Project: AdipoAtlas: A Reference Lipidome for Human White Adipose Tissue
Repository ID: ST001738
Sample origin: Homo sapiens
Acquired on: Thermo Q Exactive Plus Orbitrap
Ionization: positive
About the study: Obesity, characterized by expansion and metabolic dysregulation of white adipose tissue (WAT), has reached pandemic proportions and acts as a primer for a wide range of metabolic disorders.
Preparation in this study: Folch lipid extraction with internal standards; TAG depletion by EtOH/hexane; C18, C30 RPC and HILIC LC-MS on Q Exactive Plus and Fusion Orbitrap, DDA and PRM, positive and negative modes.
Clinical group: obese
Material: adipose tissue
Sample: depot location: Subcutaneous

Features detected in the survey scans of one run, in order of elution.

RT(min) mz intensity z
4.91 302.196 7.4e5 -
4.91 315.964 6.6e5 -
4.91 320.958 6.5e5 -
4.91 399.247 5.4e5 2
4.91 430.265 4.8e5 2
4.91 584.401 4.6e5 1
4.91 256.965 4.4e5 -
4.94 201.997 5.7e5 -
4.94 194.104 5.0e5 -
4.94 204.994 4.9e5 -
4.97 203.996 8.2e5 -
4.97 164.921 5.9e5 -
4.97 177.055 4.7e5 -
4.97 719.467 1.5e6 2
4.97 333.214 1.5e6 1
4.97 186.996 1.2e6 -
4.97 697.453 1.2e6 2
4.97 222.055 1.0e6 -
4.97 180.979 9.0e5 -
4.97 268.999 9.0e5 -
4.97 182.032 8.7e5 -
4.97 222.005 8.4e5 -
4.97 298.347 6.3e5 1
4.97 741.480 5.1e5 -
4.97 284.973 5.0e5 -
5.00 176.093 1.4e6 -
5.00 154.098 1.2e6 -
5.00 166.098 6.8e5 -
5.00 150.103 6.4e5 -
5.00 162.103 5.4e5 -
5.00 173.082 4.5e5 -
5.01 161.082 2.2e6 -
5.01 165.077 1.9e6 -
5.01 177.114 1.6e6 1
5.01 167.093 1.6e6 1
5.01 158.093 1.3e6 -
5.01 175.098 1.3e6 1
5.01 152.082 1.1e6 -
5.01 202.109 1.1e6 1
5.01 156.077 8.1e5 -
5.01 164.093 7.8e5 -
5.01 188.093 7.1e5 1
5.01 153.077 6.8e5 -
5.01 189.114 6.7e5 -
5.01 216.125 6.3e5 -
5.01 193.109 6.1e5 -
5.01 177.077 5.8e5 -
5.01 155.093 5.8e5 -
5.01 220.120 5.0e5 -
5.01 166.109 5.0e5 -
5.01 200.093 4.9e5 -
5.01 164.118 4.9e5 -
5.01 191.093 4.4e5 -
5.04 175.985 2.9e6 -
5.04 158.973 2.0e6 -
5.04 176.023 1.2e6 -
5.04 297.991 9.5e5 -
5.04 235.013 8.6e5 -
5.04 217.050 8.4e5 -
5.04 203.996 7.3e5 -
5.04 161.968 7.0e5 -
5.04 162.969 6.2e5 -
5.04 315.964 6.1e5 -
5.04 320.958 6.0e5 -
5.04 423.275 5.7e5 2
5.04 245.151 5.7e5 -
5.04 184.145 5.6e5 -
5.04 166.052 5.1e5 -
5.04 741.479 5.0e5 1
5.04 176.983 4.8e5 -
5.04 256.965 4.7e5 -
5.04 185.059 4.5e5 -
5.04 222.055 1.4e6 -
5.04 222.005 9.1e5 -
5.04 233.151 8.0e5 1
5.04 206.104 6.7e5 -
5.04 298.347 5.6e5 -
5.04 240.028 4.9e5 -
5.04 487.401 4.6e5 -
5.04 222.135 4.5e5 -
5.10 202.994 1.8e6 -
5.10 180.979 1.1e6 -
5.10 297.991 7.3e5 -
5.10 741.981 6.4e5 -
5.10 298.347 6.3e5 -
5.10 162.969 6.3e5 -
5.10 201.997 5.5e5 -
5.10 315.964 4.6e5 -
5.10 204.994 4.5e5 -
5.11 719.466 1.2e6 2
5.11 167.049 6.4e5 -
5.11 320.958 5.7e5 -
5.11 361.245 4.5e5 -
5.14 741.479 8.9e5 -
5.14 162.969 6.2e5 -
5.18 204.125 1.5e6 1
5.18 719.467 1.3e6 1
5.18 176.093 1.3e6 1
5.18 181.109 1.1e6 -
5.18 201.017 6.3e5 -
5.18 166.109 5.7e5 -
5.18 156.113 5.0e5 -
5.18 315.964 4.8e5 -
5.18 184.108 4.5e5 -
5.19 164.921 1.5e6 -
5.19 741.480 1.2e6 2
5.19 202.975 9.8e5 -
5.19 180.895 7.5e5 -
5.19 170.129 6.5e5 -
5.19 229.120 6.4e5 -
5.19 697.453 4.7e5 2
5.20 192.125 3.1e6 1
5.20 178.109 2.6e6 1
5.20 167.129 2.3e6 -
5.20 190.109 2.1e6 -
5.20 167.093 1.7e6 -
5.20 180.125 1.6e6 1
5.20 194.140 1.5e6 1
5.20 169.109 1.5e6 1
5.20 206.140 1.4e6 -
5.20 179.129 1.4e6 -
5.20 231.135 1.1e6 -
5.20 155.129 1.1e6 -
5.20 219.135 1.1e6 1
5.20 217.120 1.1e6 -
5.20 152.118 1.1e6 -
5.20 208.119 8.2e5 -
5.20 218.140 7.7e5 -
5.20 183.088 7.3e5 -
5.20 183.124 6.9e5 -
5.20 191.129 6.9e5 -
5.20 245.151 6.5e5 -
5.20 220.156 5.9e5 -
5.20 258.146 5.6e5 -
5.20 205.120 5.6e5 -
5.20 247.167 5.2e5 -
5.20 196.156 5.1e5 -
5.20 193.145 4.9e5 -
5.20 272.162 4.8e5 -
5.20 235.167 4.7e5 -
5.20 240.028 4.5e5 -
5.20 195.124 4.5e5 -
5.22 423.275 2.7e6 2
5.22 186.996 2.1e6 -
5.22 321.290 1.6e6 1
5.22 222.055 1.5e6 -
5.22 222.005 1.2e6 -
5.22 235.013 1.0e6 -
5.22 719.968 9.2e5 -
5.22 203.996 8.6e5 -
5.22 297.991 7.9e5 -
5.22 298.347 7.6e5 -
5.22 284.973 6.5e5 -
5.22 320.958 6.2e5 -
5.22 675.440 4.6e5 1
5.22 742.483 4.4e5 -
5.23 176.023 1.3e6 -
5.23 177.981 1.2e6 -
5.23 217.050 9.6e5 -
5.23 208.156 7.4e5 -
5.23 169.145 7.4e5 -
5.23 221.151 5.9e5 -
5.23 168.113 5.4e5 -
5.23 171.149 4.9e5 -
5.25 212.074 2.7e6 -
5.25 161.082 1.9e6 -
5.25 200.093 4.4e5 1
5.28 223.064 6.9e5 -
5.31 179.129 1.0e6 -
5.32 175.985 3.2e6 -
5.32 176.023 1.4e6 -
5.32 177.981 1.3e6 -
5.32 177.055 4.4e5 -
5.33 465.286 2.3e6 2
5.33 719.467 1.2e6 -
5.34 183.062 2.7e6 -
5.34 158.973 1.9e6 -
5.34 217.050 1.1e6 -
5.34 161.968 7.8e5 -
5.34 203.996 6.7e5 -
5.34 427.390 6.6e5 1
5.34 184.145 6.5e5 -
5.34 162.969 6.4e5 -
5.34 176.983 5.2e5 -
5.36 222.055 1.1e6 -
5.37 741.480 1.3e6 2
5.37 167.049 6.2e5 -
5.38 165.114 3.1e6 -
5.39 164.921 1.0e6 -
5.39 202.975 8.6e5 -
5.39 284.973 7.6e5 -
5.39 180.895 5.7e5 -
5.41 186.996 2.6e6 -
5.41 202.994 2.0e6 -
5.41 268.999 1.5e6 -
5.41 180.979 1.2e6 -
5.41 201.072 1.1e6 -
5.41 452.278 6.6e5 1
5.41 202.969 6.1e5 -
5.42 222.005 1.1e6 -
